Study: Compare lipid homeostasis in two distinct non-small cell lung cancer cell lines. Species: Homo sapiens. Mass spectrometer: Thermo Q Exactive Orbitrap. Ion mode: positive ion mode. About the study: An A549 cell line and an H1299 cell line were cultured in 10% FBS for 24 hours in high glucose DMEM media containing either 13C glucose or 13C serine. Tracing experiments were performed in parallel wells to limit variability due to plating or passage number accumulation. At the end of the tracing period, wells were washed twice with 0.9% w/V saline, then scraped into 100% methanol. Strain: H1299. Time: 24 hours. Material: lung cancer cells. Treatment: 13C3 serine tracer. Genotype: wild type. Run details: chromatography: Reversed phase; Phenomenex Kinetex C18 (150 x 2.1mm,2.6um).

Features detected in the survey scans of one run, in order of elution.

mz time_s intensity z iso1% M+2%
809.6535 837 7.5e5 1 69 -
754.5362 837 4.8e5 1 67 -
1586.2110 837 3.7e5 - - -
1615.2420 837 2.9e5 1 118 -
863.8287 837 2.8e5 - - -
1580.2030 837 2.3e5 1 131 -
535.4722 837 2.3e5 - - -
564.5345 837 2.2e5 - - -
1480.1684 837 2.7e5 - - -
1641.2570 837 2.6e5 1 152 -
870.6217 837 2.5e5 - - -
1539.2092 837 2.3e5 1 121 -
592.5379 837 2.2e5 - - -
1699.2445 837 2.0e5 - - -
842.6038 837 1.9e5 - - -
1538.1504 837 1.8e5 - - -
725.5296 838 1.1e6 - - -
972.7712 838 9.9e5 - - -
765.5629 838 8.4e5 - - -
797.6522 838 5.6e5 - - -
552.6352 838 4.8e5 - - -
974.7802 838 4.7e5 - - -
1553.2276 838 3.9e5 1 90 61
1518.1833 838 3.8e5 1 129 -
1636.2258 838 3.8e5 1 79 -
784.6129 838 2.7e5 - - -
1277.3552 838 2.6e5 - - -
1464.1750 838 2.6e5 - - -
597.5694 838 2.4e5 - - -
843.5684 838 1.9e5 - - -
580.4955 838 7.6e5 1 38 -
742.6192 838 7.1e5 1 61 -
558.5139 838 6.6e5 - - -
561.5241 838 6.3e5 1 35 -
687.6280 838 5.0e5 1 33 -
1531.1885 838 4.4e5 1 144 -
1557.2042 838 4.3e5 - - -
1524.2191 838 4.0e5 - - -
1278.3545 838 3.4e5 1 78 -
1650.2340 838 2.7e5 - - -
